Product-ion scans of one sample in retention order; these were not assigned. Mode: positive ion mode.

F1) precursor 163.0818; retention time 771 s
105.0176;19%
105.0357;100%
106.0336;25%
118.9444;22%
120.9685;20%
125.9877;35%
139.9855;63%
145.0637;22%

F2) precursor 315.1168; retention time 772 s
105.0330;12%
149.0597;100%
150.0617;13%

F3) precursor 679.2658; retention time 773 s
163.0751;4%
283.0340;3%
337.1028;53%
338.1104;6%
339.1172;3%
348.8582;4%
365.1349;100%
365.7673;5%
366.1417;32%
367.1393;8%
378.8430;3%
392.0961;6%
398.8711;3%
424.2099;3%
466.8427;5%
470.7596;4%
477.2505;7%
504.0986;3%
546.8885;4%
579.9097;4%
597.9550;9%
618.8132;4%
640.8466;3%
649.9045;4%

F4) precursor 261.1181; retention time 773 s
127.0763;80%
164.9763;43%
179.1594;55%
191.0705;45%
209.1480;100%
217.8622;35%
229.0825;33%
236.8894;67%
236.9259;43%
254.9521;57%

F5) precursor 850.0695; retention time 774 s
105.0331;6%
143.0556;3%
215.9562;4%
236.9645;6%
245.9426;3%
248.9207;5%
253.2699;3%
276.9715;4%
336.8593;3%
337.9553;3%
339.9424;6%
359.9413;5%
389.9971;3%
411.9374;5%
428.8597;3%
451.9499;5%
522.9636;3%
524.1595;3%
563.9708;5%
647.8875;3%
650.3364;3%
652.7608;6%
675.9762;16%
710.4264;4%
807.9995;100%
808.7601;3%
808.9999;13%
809.9968;6%
848.2438;3%

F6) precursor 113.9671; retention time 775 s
90.9484;49%
91.0213;8%
100.9429;14%
106.0283;10%
108.9560;24%
111.0461;11%
111.9682;8%
113.9641;100%

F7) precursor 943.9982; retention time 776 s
337.1097;13%
440.7324;7%
440.9918;5%
451.4886;7%
514.0533;6%
522.6892;7%
528.9752;8%
559.9731;7%
594.8040;7%
616.6753;6%
627.0076;7%
689.8136;9%
711.7382;8%
731.2865;6%
746.7160;7%
746.8721;8%
762.8719;5%
766.0419;5%
767.2582;11%
770.0118;7%
778.4935;10%
800.5125;13%
814.4730;7%
842.7555;6%
846.4789;8%
849.3444;7%
850.0422;6%
851.6420;8%
885.0797;6%
894.4662;7%
894.5296;6%
906.9234;8%
922.5070;7%
934.5595;8%
940.9920;6%
943.9995;100%

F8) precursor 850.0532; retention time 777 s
150.0637;5%
245.9327;3%
246.9196;5%
247.9359;5%
284.9187;3%
288.0200;3%
316.9167;3%
327.9853;3%
337.0038;4%
337.0992;6%
359.9493;6%
370.9704;3%
396.3784;3%
449.9535;8%
460.9895;5%
462.1786;3%
543.9602;8%
629.2614;3%
653.6282;4%
655.9790;4%
657.4213;4%
675.9597;10%
693.9898;4%
783.8477;4%
807.3307;6%
807.4106;4%
808.0024;100%
808.9996;15%
810.0009;5%
850.0530;38%

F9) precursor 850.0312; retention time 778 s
154.9975;7%
233.0748;9%
245.9386;10%
247.9323;8%
248.9193;5%
256.9681;6%
276.9792;6%
299.9177;4%
319.9287;7%
329.9420;6%
339.9337;4%
342.9392;5%
359.9552;5%
370.3763;5%
405.0466;5%
416.7415;5%
424.4922;4%
431.9393;4%
451.9408;7%
470.8703;5%
523.9625;7%
563.9296;4%
594.5190;4%
606.9623;6%
659.4668;4%
675.9678;18%
690.8841;7%
692.6310;4%
693.9858;5%
719.3250;4%
743.1774;4%
808.0027;100%
808.5839;4%
808.9442;5%
809.0092;30%
850.0435;22%

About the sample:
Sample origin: Homo sapiens
Acquired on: maXis
Preparation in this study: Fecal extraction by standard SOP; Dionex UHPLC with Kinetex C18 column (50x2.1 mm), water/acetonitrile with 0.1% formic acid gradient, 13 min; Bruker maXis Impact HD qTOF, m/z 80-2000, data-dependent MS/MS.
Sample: material: feces
Data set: Danone fermentation study
